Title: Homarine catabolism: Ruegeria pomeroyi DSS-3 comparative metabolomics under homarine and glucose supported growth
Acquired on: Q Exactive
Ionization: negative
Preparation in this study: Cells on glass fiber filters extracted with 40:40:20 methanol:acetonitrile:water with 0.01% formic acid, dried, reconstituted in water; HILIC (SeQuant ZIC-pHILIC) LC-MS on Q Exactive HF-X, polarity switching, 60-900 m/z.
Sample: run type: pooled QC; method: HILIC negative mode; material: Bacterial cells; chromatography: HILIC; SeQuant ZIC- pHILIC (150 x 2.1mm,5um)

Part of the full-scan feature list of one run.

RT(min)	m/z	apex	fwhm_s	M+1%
24.66	117.927	1.1e5	99	-
24.66	190.073	8.6e4	5	-
24.66	76.003	3.2e5	9	-
24.66	94.003	3.0e5	58	-
24.66	112.003	2.9e5	10	-
24.66	115.014	2.9e5	56	-
24.66	101.034	2.4e5	69	-
24.66	139.014	1.7e5	52	-
24.66	132.019	1.3e5	34	-
24.66	170.056	1.3e5	61	-
24.66	165.041	1.3e5	73	-
24.66	96.019	1.3e5	57	-
24.66	126.038	1.1e5	14	-
24.66	121.003	9.2e4	64	-
24.66	89.023	8.8e4	65	-
24.66	106.016	8.3e4	3	-
24.66	90.018	7.7e4	3	-
24.67	110.023	3.3e5	41	-
24.67	82.040	3.2e5	23	-
24.67	149.046	3.1e5	96	-
24.67	84.019	2.9e5	23	-
24.67	100.039	2.8e5	5	-
24.67	179.057	2.3e5	72	-
24.67	176.046	1.9e5	82	-
24.67	167.045	1.5e5	65	-
24.67	89.013	1.5e5	21	-
24.67	103.002	1.3e5	12	-
24.67	112.014	1.2e5	48	-
24.67	221.067	9.7e4	13	-
24.67	165.030	9.2e4	34	-
24.67	151.025	8.8e4	3	-
24.67	183.040	6.9e4	35	-
24.67	147.055	5.7e4	22	-
24.68	153.030	2.4e5	32	-
24.68	137.046	1.8e5	64	-
24.70	61.017	1.9e5	1	-
24.71	85.039	2.5e5	19	-
24.72	82.040	3.0e5	7	-
24.72	94.003	2.9e5	15	-
24.72	126.018	2.1e5	56	-
24.72	115.050	1.4e5	65	-
24.72	121.028	6.6e4	5	-
24.72	117.029	6.2e4	7	-
24.72	90.008	3.0e5	4	-
24.73	112.998	1.5e5	38	-
24.73	147.019	6.1e4	17	-
24.73	92.049	9.6e4	112	-
24.74	61.017	2.5e5	2	-
24.74	121.028	6.0e4	1	-
24.74	162.030	1.4e5	71	-
24.75	135.038	8.1e4	17	-
24.75	111.055	3.1e5	35	-
24.75	128.034	2.8e5	31	-
24.75	90.018	8.0e4	5	-
24.75	80.013	7.3e4	12	-
24.76	112.003	2.5e5	1	-
24.76	154.061	2.3e5	78	-
24.76	124.003	7.6e4	5	-
24.76	85.039	2.3e5	6	-
24.77	76.003	2.9e5	6	-
24.77	182.056	1.9e5	64	-
24.77	108.027	8.9e4	20	-
24.78	61.115	7.2e4	3	-
24.78	106.016	6.6e4	5	-
24.78	123.030	1.1e5	20	-
24.78	141.066	7.5e4	76	-
24.78	87.007	3.2e5	67	-
24.78	167.056	1.0e5	61	-
24.79	94.029	3.5e5	31	-
24.79	149.035	2.1e5	76	-
24.79	112.014	1.2e5	15	-
24.79	87.027	6.8e4	16	-
24.79	127.050	3.6e5	14	-
24.79	166.061	3.5e5	87	-
24.79	112.003	3.2e5	6	-
24.79	140.034	8.1e4	54	-
24.79	184.072	5.7e4	14	-
24.79	223.083	5.7e4	9	-
24.80	61.016	3.3e5	1	-
24.80	156.040	1.3e5	64	-
24.80	121.028	7.8e4	5	-
24.80	159.030	8.4e4	15	-
24.81	125.071	6.1e4	32	-
24.81	61.017	3.2e5	1	-
24.81	166.025	1.0e5	34	-
24.81	90.018	8.7e4	6	-
24.81	195.052	7.6e4	20	-
24.82	151.061	1.2e5	88	-
24.82	117.020	1.0e5	4	-
24.82	94.040	9.3e4	22	-
24.82	102.018	2.8e5	54	-
24.83	82.040	3.0e5	9	-
24.83	100.039	2.9e5	16	-
24.83	123.038	9.8e4	28	-
24.83	207.052	8.5e4	9	-
24.83	157.061	7.3e4	34	-
24.83	117.018	1.6e5	56	-
24.84	116.034	1.8e5	63	-
24.84	194.056	1.3e5	60	-
24.84	102.055	1.0e5	78	-
